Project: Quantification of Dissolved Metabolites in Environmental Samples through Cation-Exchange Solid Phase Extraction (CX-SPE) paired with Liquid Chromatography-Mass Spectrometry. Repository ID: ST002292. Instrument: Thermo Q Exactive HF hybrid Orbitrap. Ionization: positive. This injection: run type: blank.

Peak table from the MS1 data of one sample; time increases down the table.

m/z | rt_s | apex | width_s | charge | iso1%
111.044 | 124 | 4.5e4 | 7 | - | -
186.149 | 124 | 4.1e4 | 29 | - | -
171.102 | 124 | 3.9e4 | 6 | - | -
407.050 | 124 | 2.9e4 | 16 | - | -
223.144 | 124 | 2.4e4 | 8 | - | -
106.066 | 125 | 2.4e4 | 6 | - | -
153.102 | 126 | 4.3e4 | 21 | - | -
191.092 | 126 | 3.5e4 | 4 | - | -
177.102 | 126 | 2.7e4 | 14 | - | -
475.297 | 126 | 2.6e4 | 7 | - | -
512.504 | 126 | 2.0e4 | 11 | - | -
148.087 | 126 | 5.0e4 | 144 | - | -
157.083 | 126 | 4.3e4 | 4 | - | -
152.128 | 126 | 4.2e4 | 4 | - | -
274.202 | 126 | 4.0e4 | 7 | - | -
332.255 | 126 | 3.9e4 | 7 | - | -
226.122 | 126 | 3.3e4 | 15 | - | -
421.233 | 126 | 2.3e4 | 8 | - | -
315.301 | 126 | 2.1e4 | 5 | - | -
211.294 | 127 | 2.8e4 | 24 | - | -
133.086 | 128 | 4.8e4 | 14 | - | -
402.234 | 128 | 4.7e4 | 8 | - | -
249.124 | 128 | 4.7e4 | 44 | - | -
206.081 | 128 | 3.8e4 | 13 | - | -
183.149 | 128 | 3.5e4 | 8 | - | -
177.113 | 128 | 3.5e4 | 12 | - | -
197.100 | 128 | 3.1e4 | 8 | - | -
178.058 | 128 | 3.0e4 | 326 | - | -
193.002 | 128 | 2.7e4 | 14 | - | -
271.996 | 129 | 6.5e4 | 5 | - | -
182.118 | 129 | 4.8e4 | 36 | - | -
134.071 | 129 | 4.3e4 | 16 | - | -
134.060 | 129 | 4.1e4 | 4 | - | -
653.146 | 129 | 4.1e4 | 5 | - | -
143.118 | 129 | 3.5e4 | 30 | - | -
268.155 | 129 | 3.4e4 | 41 | - | -
340.259 | 129 | 3.4e4 | 8 | - | -
149.014 | 129 | 2.2e4 | 12 | - | -
145.076 | 130 | 6.8e4 | 12 | - | -
97.065 | 130 | 5.9e4 | 45 | - | -
122.060 | 130 | 4.5e4 | 30 | - | -
204.102 | 130 | 2.9e4 | 9 | - | -
157.076 | 130 | 2.8e4 | 7 | - | -
678.996 | 130 | 2.8e4 | 7 | - | -
298.176 | 130 | 2.6e4 | 19 | - | -
411.260 | 130 | 2.6e4 | 6 | - | -
224.100 | 130 | 2.6e4 | 11 | - | -
204.066 | 130 | 2.5e4 | 4 | - | -
214.050 | 131 | 4.8e4 | 8 | - | -
146.118 | 131 | 3.2e4 | 8 | - | -
260.128 | 131 | 2.4e4 | 17 | - | -
201.123 | 131 | 2.1e4 | 4 | - | -
180.066 | 132 | 3.9e4 | 4 | - | -
200.107 | 132 | 2.7e4 | 5 | - | -
120.066 | 132 | 2.2e4 | 8 | - | -
382.259 | 132 | 2.1e4 | 5 | - | -
225.160 | 133 | 5.3e4 | 7 | - | -
188.071 | 133 | 4.7e4 | 12 | - | -
254.118 | 133 | 3.6e4 | 6 | - | -
133.076 | 133 | 3.2e4 | 8 | - | -
151.033 | 133 | 2.7e4 | 10 | - | -
155.118 | 134 | 5.3e4 | 11 | - | -
178.086 | 134 | 5.0e4 | 14 | - | -
163.087 | 134 | 4.8e4 | 20 | - | -
285.229 | 134 | 4.0e4 | 6 | - | -
189.114 | 134 | 3.6e4 | 410 | - | -
200.071 | 134 | 3.4e4 | 8 | - | -
277.155 | 134 | 2.1e4 | 16 | - | -
196.097 | 135 | 6.9e4 | 6 | - | -
198.088 | 135 | 5.1e4 | 4 | - | -
202.144 | 135 | 5.0e4 | 5 | - | -
163.050 | 135 | 4.2e4 | 5 | - | -
387.108 | 135 | 3.8e4 | 4 | - | -
184.097 | 135 | 3.8e4 | 24 | - | -
252.123 | 135 | 3.7e4 | 10 | - | -
260.186 | 135 | 3.6e4 | 4 | - | -
238.144 | 135 | 3.6e4 | 11 | - | -
202.086 | 135 | 3.5e4 | 21 | - | -
226.108 | 135 | 3.5e4 | 16 | - | -
167.082 | 135 | 3.5e4 | 11 | - | -
156.138 | 135 | 3.4e4 | 23 | - | -
153.066 | 135 | 3.2e4 | 14 | - | -
278.139 | 135 | 3.0e4 | 12 | - | -
183.102 | 135 | 2.6e4 | 7 | - | -
185.129 | 135 | 2.5e4 | 46 | - | -
302.138 | 135 | 2.4e4 | 63 | - | -
244.118 | 135 | 2.1e4 | 22 | - | -
150.055 | 135 | 2.0e4 | 9 | - | -
198.112 | 136 | 6.5e4 | 7 | - | -
208.097 | 136 | 6.2e4 | 12 | - | -
195.113 | 136 | 6.0e4 | 8 | - | -
200.128 | 136 | 5.7e4 | 12 | - | -
183.113 | 136 | 5.7e4 | 7 | - | -
181.097 | 136 | 5.4e4 | 12 | - | -
209.129 | 136 | 5.2e4 | 5 | - | -
190.086 | 136 | 5.0e4 | 7 | - | -
141.102 | 136 | 5.0e4 | 7 | - | -
88.040 | 136 | 4.8e4 | 6 | - | -
240.123 | 136 | 4.5e4 | 7 | - | -
106.066 | 136 | 4.4e4 | 19 | - | -
246.112 | 136 | 4.2e4 | 4 | - | -
214.144 | 136 | 3.9e4 | 29 | - | -
164.071 | 136 | 3.8e4 | 6 | - | -
225.123 | 136 | 3.7e4 | 21 | - | -
218.081 | 136 | 3.6e4 | 4 | - | -
242.139 | 136 | 3.5e4 | 14 | - | -
115.076 | 136 | 3.5e4 | 15 | - | -
315.158 | 136 | 3.4e4 | 18 | - | -
226.144 | 136 | 3.1e4 | 12 | - | -
167.118 | 136 | 3.1e4 | 8 | - | -
128.071 | 136 | 3.1e4 | 40 | - | -
155.082 | 136 | 3.1e4 | 21 | - | -
244.154 | 136 | 2.9e4 | 10 | - | -
153.077 | 136 | 2.7e4 | 75 | - | -
84.045 | 136 | 2.7e4 | 37 | - | -
479.146 | 136 | 2.7e4 | 6 | - | -
227.349 | 136 | 2.2e4 | 11 | - | -
359.243 | 137 | 6.8e4 | 6 | - | -
315.191 | 137 | 6.5e4 | 8 | - | -
227.139 | 137 | 5.1e4 | 12 | - | -
247.166 | 137 | 4.7e4 | 11 | - | -
169.097 | 137 | 4.6e4 | 19 | - | -
372.238 | 137 | 4.6e4 | 6 | - | -
216.123 | 137 | 4.1e4 | 9 | - | -
182.081 | 137 | 3.9e4 | 10 | - | -
140.118 | 137 | 3.9e4 | 39 | - | -
281.150 | 137 | 3.8e4 | 22 | - | -
145.097 | 137 | 3.3e4 | 26 | - | -
299.160 | 137 | 3.2e4 | 22 | - | -
211.108 | 137 | 3.0e4 | 12 | - | -
224.092 | 137 | 2.9e4 | 16 | - | -
246.134 | 137 | 2.7e4 | 27 | - | -
578.275 | 138 | 6.1e4 | 26 | - | -
233.186 | 138 | 5.1e4 | 5 | - | -
156.077 | 138 | 4.7e4 | 49 | - | -
137.082 | 138 | 4.5e4 | 9 | - | -
154.098 | 138 | 3.7e4 | 26 | - | -
102.067 | 138 | 3.6e4 | 40 | - | -
391.190 | 138 | 3.1e4 | 30 | - | -
167.093 | 138 | 3.1e4 | 20 | - | -
139.098 | 138 | 2.9e4 | 36 | - | -
100.087 | 138 | 2.8e4 | 135 | - | -
141.113 | 138 | 2.8e4 | 18 | - | -
86.097 | 138 | 2.2e4 | 44 | - | -
505.222 | 139 | 6.7e4 | 22 | - | -
315.301 | 139 | 4.5e4 | 21 | - | -
168.113 | 139 | 3.9e4 | 26 | - | -
524.216 | 139 | 2.6e4 | 22 | - | -
461.139 | 140 | 6.2e4 | 19 | - | -
506.206 | 140 | 5.8e4 | 15 | - | -
438.179 | 140 | 5.5e4 | 16 | - | -
245.113 | 140 | 3.7e4 | 22 | - | -
382.201 | 140 | 3.6e4 | 26 | - | -
251.055 | 140 | 3.1e4 | 89 | - | -
141.066 | 140 | 2.8e4 | 21 | - | -
406.057 | 140 | 2.1e4 | 18 | - | -
190.050 | 140 | 7.0e4 | 591 | - | -
230.248 | 140 | 6.5e4 | 57 | - | -
229.118 | 140 | 6.1e4 | 24 | - | -
467.147 | 140 | 4.3e4 | 20 | - | -
474.144 | 140 | 3.8e4 | 15 | - | -
371.092 | 140 | 3.0e4 | 92 | - | -
96.058 | 140 | 2.5e4 | 34 | - | -
105.074 | 140 | 2.4e4 | 37 | - | -
229.199 | 140 | 2.1e4 | 14 | - | -
198.124 | 141 | 6.0e4 | 22 | - | -
445.667 | 141 | 4.6e4 | 20 | - | -
550.709 | 141 | 3.4e4 | 26 | - | -
294.134 | 141 | 2.5e4 | 11 | - | -
590.064 | 141 | 2.4e4 | 7 | - | -
73.065 | 141 | 2.3e4 | 27 | - | -
167.154 | 141 | 2.1e4 | 16 | - | -
141.139 | 141 | 2.1e4 | 33 | - | -
123.055 | 142 | 3.8e4 | 68 | - | -
134.097 | 142 | 3.2e4 | 29 | - | -
108.045 | 142 | 2.8e4 | 19 | - | -
135.102 | 142 | 2.5e4 | 27 | - | -
579.688 | 142 | 2.4e4 | 23 | - | -
261.160 | 142 | 2.3e4 | 11 | - | -
111.075 | 142 | 2.0e4 | 8 | - | -
105.070 | 142 | 1.8e4 | 11 | - | -
120.056 | 143 | 5.8e4 | 10 | - | -
84.081 | 143 | 2.9e4 | 225 | - | -
119.061 | 143 | 2.8e4 | 12 | - | -
148.112 | 143 | 2.8e4 | 37 | - | -
252.138 | 143 | 2.8e4 | 37 | - | -
422.202 | 143 | 2.6e4 | 22 | - | -
179.126 | 143 | 2.3e4 | 30 | - | -
85.051 | 143 | 2.3e4 | 18 | - | -
506.225 | 143 | 1.7e4 | 9 | - | -
193.095 | 144 | 6.4e4 | 25 | - | -
214.126 | 144 | 5.2e4 | 44 | - | -
329.280 | 144 | 4.2e4 | 41 | - | -
340.123 | 144 | 2.8e4 | 23 | - | -
407.050 | 144 | 2.7e4 | 123 | - | -
110.080 | 144 | 2.6e4 | 31 | - | -
61.061 | 144 | 2.4e4 | 8 | - | -
475.143 | 144 | 1.7e4 | 7 | - | -
344.228 | 144 | 1.7e4 | 6 | - | -
166.975 | 145 | 7.0e4 | 168 | - | -
447.159 | 145 | 7.0e4 | 34 | - | -
657.255 | 145 | 3.2e4 | 22 | - | -
551.211 | 145 | 2.5e4 | 8 | - | -
152.118 | 145 | 2.2e4 | 9 | - | -
115.095 | 145 | 1.9e4 | 8 | - | -
89.080 | 145 | 1.6e4 | 15 | - | -
179.064 | 146 | 2.4e4 | 39 | - | -
150.128 | 146 | 2.0e4 | 6 | - | -
161.096 | 146 | 1.9e4 | 21 | - | -
613.246 | 147 | 3.7e4 | 31 | - | -
126.077 | 147 | 3.4e4 | 9 | - | -
195.088 | 147 | 2.7e4 | 35 | - | -
149.014 | 147 | 2.2e4 | 7 | - | -
227.346 | 147 | 1.9e4 | 6 | - | -
474.646 | 147 | 1.7e4 | 9 | - | -
222.113 | 147 | 1.5e4 | 7 | - | -
504.124 | 148 | 2.3e4 | 16 | - | -
121.076 | 148 | 2.1e4 | 11 | - | -
453.190 | 148 | 2.0e4 | 11 | - | -
180.109 | 148 | 2.0e4 | 8 | - | -
67.030 | 148 | 1.9e4 | 8 | - | -
135.067 | 148 | 1.5e4 | 8 | - | -
113.060 | 149 | 2.5e4 | 27 | - | -
202.108 | 149 | 2.0e4 | 7 | - | -
194.129 | 149 | 1.9e4 | 6 | - | -
138.969 | 150 | 2.2e4 | 15 | - | -
140.143 | 150 | 2.1e4 | 9 | - | -
158.081 | 151 | 2.9e4 | 47 | - | -
505.120 | 151 | 2.5e4 | 33 | - | -
436.343 | 151 | 2.1e4 | 30 | - | -
217.089 | 151 | 1.9e4 | 12 | - | -
316.175 | 151 | 1.6e4 | 7 | - | -
240.123 | 151 | 1.4e4 | 7 | - | -
313.143 | 152 | 1.7e4 | 5 | - | -
252.049 | 153 | 3.6e4 | 31 | - | -
183.113 | 153 | 3.2e4 | 21 | - | -
121.029 | 153 | 2.5e4 | 31 | - | -
91.042 | 153 | 2.3e4 | 34 | - | -
85.040 | 153 | 2.0e4 | 26 | - | -
167.082 | 153 | 1.7e4 | 17 | - | -
216.124 | 153 | 1.6e4 | 13 | - | -
188.128 | 154 | 2.1e4 | 15 | - | -
227.343 | 154 | 1.9e4 | 11 | - | -
126.078 | 155 | 4.0e4 | 50 | - | -
155.087 | 155 | 2.9e4 | 158 | - | -
216.095 | 155 | 2.9e4 | 36 | - | -
114.067 | 155 | 2.5e4 | 51 | - | -
369.101 | 155 | 2.5e4 | 25 | - | -
97.048 | 155 | 1.9e4 | 10 | - | -
73.085 | 155 | 1.8e4 | 12 | - | -
164.118 | 155 | 1.7e4 | 16 | - | -
300.202 | 155 | 1.7e4 | 8 | - | -
111.081 | 155 | 1.7e4 | 11 | - | -
88.022 | 155 | 1.6e4 | 12 | - | -
251.223 | 155 | 2.3e4 | 19 | - | -
151.032 | 156 | 1.6e4 | 17 | - | -
94.053 | 157 | 1.8e4 | 8 | - | -
245.096 | 157 | 1.6e4 | 10 | - | -
388.254 | 157 | 1.4e4 | 8 | - | -
319.055 | 158 | 2.6e4 | 13 | - | -
410.374 | 158 | 2.0e4 | 8 | - | -
209.129 | 158 | 1.6e4 | 10 | - | -
185.165 | 158 | 1.5e4 | 7 | - | -
352.047 | 158 | 1.3e4 | 6 | - | -
398.125 | 161 | 3.6e4 | 66 | - | -
140.143 | 161 | 2.2e4 | 7 | - | -
403.234 | 161 | 2.1e4 | 33 | - | -
61.062 | 161 | 2.1e4 | 9 | - | -
127.050 | 161 | 2.0e4 | 21 | - | -
158.096 | 162 | 2.5e4 | 141 | - | -
113.084 | 162 | 2.3e4 | 25 | - | -
453.190 | 162 | 1.8e4 | 12 | - | -
154.123 | 162 | 1.7e4 | 7 | - | -
394.190 | 163 | 1.5e4 | 7 | - | -
229.199 | 164 | 2.9e4 | 261 | - | -
108.056 | 164 | 2.2e4 | 29 | - | -
504.124 | 164 | 1.9e4 | 6 | - | -
406.203 | 164 | 1.8e4 | 7 | - | -
255.207 | 164 | 1.8e4 | 8 | - | -
288.144 | 164 | 1.6e4 | 8 | - | -
312.276 | 165 | 4.8e4 | 167 | - | -
144.928 | 166 | 2.4e4 | 34 | - | -
141.114 | 166 | 2.3e4 | 14 | - | -
261.160 | 166 | 2.1e4 | 21 | - | -
105.034 | 166 | 1.6e4 | 16 | - | -
406.057 | 167 | 2.3e4 | 9 | - | -
484.058 | 167 | 2.1e4 | 31 | - | -
78.956 | 168 | 2.5e4 | 154 | - | -
177.113 | 168 | 1.5e4 | 7 | - | -
227.183 | 169 | 2.0e4 | 4 | - | -
226.053 | 170 | 2.6e4 | 32 | - | -
217.107 | 170 | 1.8e4 | 6 | - | -
344.228 | 170 | 1.8e4 | 5 | - | -
101.108 | 170 | 3.4e4 | 44 | - | -
232.062 | 170 | 2.9e4 | 31 | - | -
254.160 | 170 | 2.4e4 | 15 | - | -
151.033 | 170 | 1.9e4 | 13 | - | -
466.991 | 171 | 6.7e4 | 9 | - | -
418.019 | 171 | 4.9e4 | 11 | - | -
339.921 | 171 | 4.0e4 | 12 | - | -
279.159 | 171 | 2.7e4 | 41 | - | -
136.971 | 171 | 2.1e4 | 56 | - | -
666.001 | 171 | 1.8e4 | 7 | - | -
157.170 | 171 | 1.8e4 | 19 | - | -
680.995 | 172 | 6.5e4 | 13 | - | -
400.992 | 172 | 5.0e4 | 12 | - | -
288.290 | 172 | 4.9e4 | 408 | - | -
504.919 | 172 | 4.8e4 | 7 | - | -
219.899 | 172 | 3.9e4 | 7 | - | -
206.046 | 172 | 2.7e4 | 9 | - | -
209.102 | 172 | 2.7e4 | 25 | - | -
475.909 | 172 | 2.6e4 | 6 | - | -
486.907 | 172 | 2.2e4 | 6 | - | -
227.338 | 172 | 2.1e4 | 18 | - | -
354.336 | 172 | 1.9e4 | 10 | - | -
182.190 | 172 | 1.8e4 | 14 | - | -
113.084 | 172 | 1.7e4 | 8 | - | -
277.952 | 173 | 6.6e4 | 7 | - | -
544.959 | 173 | 5.7e4 | 7 | - | -
237.946 | 173 | 5.7e4 | 7 | - | -
191.018 | 173 | 5.4e4 | 9 | - | -
279.951 | 173 | 5.4e4 | 7 | - | -
239.944 | 173 | 5.3e4 | 6 | - | -
192.888 | 173 | 5.0e4 | 6 | - | -
620.944 | 173 | 4.7e4 | 11 | - | -
315.043 | 173 | 4.5e4 | 8 | - | -
105.954 | 173 | 4.3e4 | 11 | - | -
359.966 | 173 | 4.1e4 | 9 | - | -
546.958 | 173 | 3.9e4 | 8 | - | -
194.887 | 173 | 3.6e4 | 6 | - | -
586.138 | 173 | 3.4e4 | 7 | - | -
353.207 | 173 | 3.4e4 | 44 | - | -
221.897 | 173 | 3.4e4 | 6 | - | -
386.976 | 173 | 3.3e4 | 10 | - | -
305.943 | 173 | 3.3e4 | 6 | - | -
145.979 | 173 | 3.2e4 | 6 | - | -
459.895 | 173 | 2.9e4 | 6 | - | -
268.155 | 173 | 2.8e4 | 10 | - | -
176.034 | 173 | 2.6e4 | 5 | - | -
456.885 | 173 | 2.4e4 | 5 | - | -
226.971 | 173 | 2.2e4 | 6 | - | -
172.097 | 173 | 2.0e4 | 13 | - | -
108.056 | 173 | 1.8e4 | 18 | - | -
471.063 | 173 | 1.7e4 | 7 | - | -
443.032 | 174 | 6.0e4 | 16 | - | -
147.055 | 174 | 5.4e4 | 31 | - | -
608.120 | 174 | 4.6e4 | 8 | - | -
152.948 | 174 | 4.5e4 | 8 | - | -
140.071 | 174 | 3.4e4 | 36 | - | -
180.989 | 174 | 3.3e4 | 7 | - | -
121.966 | 174 | 3.2e4 | 11 | - | -
427.025 | 174 | 2.8e4 | 7 | - | -
458.883 | 174 | 2.8e4 | 4 | - | -
130.967 | 174 | 2.5e4 | 7 | - | -
312.910 | 174 | 2.2e4 | 6 | - | -
132.056 | 174 | 2.0e4 | 65 | - | -
397.032 | 175 | 6.8e4 | 9 | - | -
445.030 | 176 | 2.8e4 | 10 | - | -
663.454 | 176 | 2.5e4 | 23 | - | -
382.201 | 176 | 2.5e4 | 32 | - | -
67.030 | 176 | 2.2e4 | 33 | - | -
247.166 | 176 | 2.0e4 | 11 | - | -
302.305 | 177 | 4.2e4 | 223 | - | -
173.071 | 177 | 3.1e4 | 57 | - | -
475.297 | 177 | 2.6e4 | 277 | - | -
113.060 | 177 | 2.4e4 | 17 | - | -
532.439 | 177 | 2.3e4 | 13 | - | -
131.082 | 177 | 2.2e4 | 6 | - | -
371.229 | 177 | 2.0e4 | 21 | - | -
234.185 | 177 | 1.9e4 | 22 | - | -
299.160 | 178 | 2.5e4 | 23 | - | -
227.183 | 178 | 2.1e4 | 12 | - | -
421.233 | 178 | 2.0e4 | 7 | - | -
180.113 | 178 | 2.0e4 | 12 | - | -
255.207 | 178 | 1.9e4 | 15 | - | -
185.129 | 179 | 2.2e4 | 15 | - | -
164.093 | 179 | 1.6e4 | 8 | - | -
410.184 | 180 | 2.3e4 | 8 | - | -
82.053 | 180 | 2.0e4 | 20 | - | -
131.090 | 180 | 1.8e4 | 9 | - | -
399.347 | 181 | 2.0e4 | 15 | - | -
95.050 | 181 | 1.8e4 | 16 | - | -
135.102 | 181 | 1.7e4 | 10 | - | -
226.108 | 182 | 2.9e4 | 50 | - | -
153.066 | 182 | 2.1e4 | 19 | - | -
216.095 | 182 | 2.1e4 | 18 | - | -
319.055 | 182 | 2.1e4 | 6 | - | -
91.042 | 182 | 2.0e4 | 19 | - | -
289.249 | 182 | 1.8e4 | 17 | - | -
370.234 | 182 | 1.6e4 | 6 | - | -
505.120 | 183 | 2.3e4 | 46 | - | -
225.123 | 183 | 1.6e4 | 8 | - | -
251.985 | 183 | 1.5e4 | 10 | - | -
308.197 | 183 | 1.5e4 | 8 | - | -
339.264 | 184 | 2.9e4 | 195 | - | -
161.096 | 184 | 2.3e4 | 41 | - | -
215.103 | 184 | 2.3e4 | 17 | - | -
371.327 | 184 | 1.8e4 | 7 | - | -
89.060 | 184 | 1.6e4 | 6 | - | -
224.092 | 184 | 1.6e4 | 12 | - | -
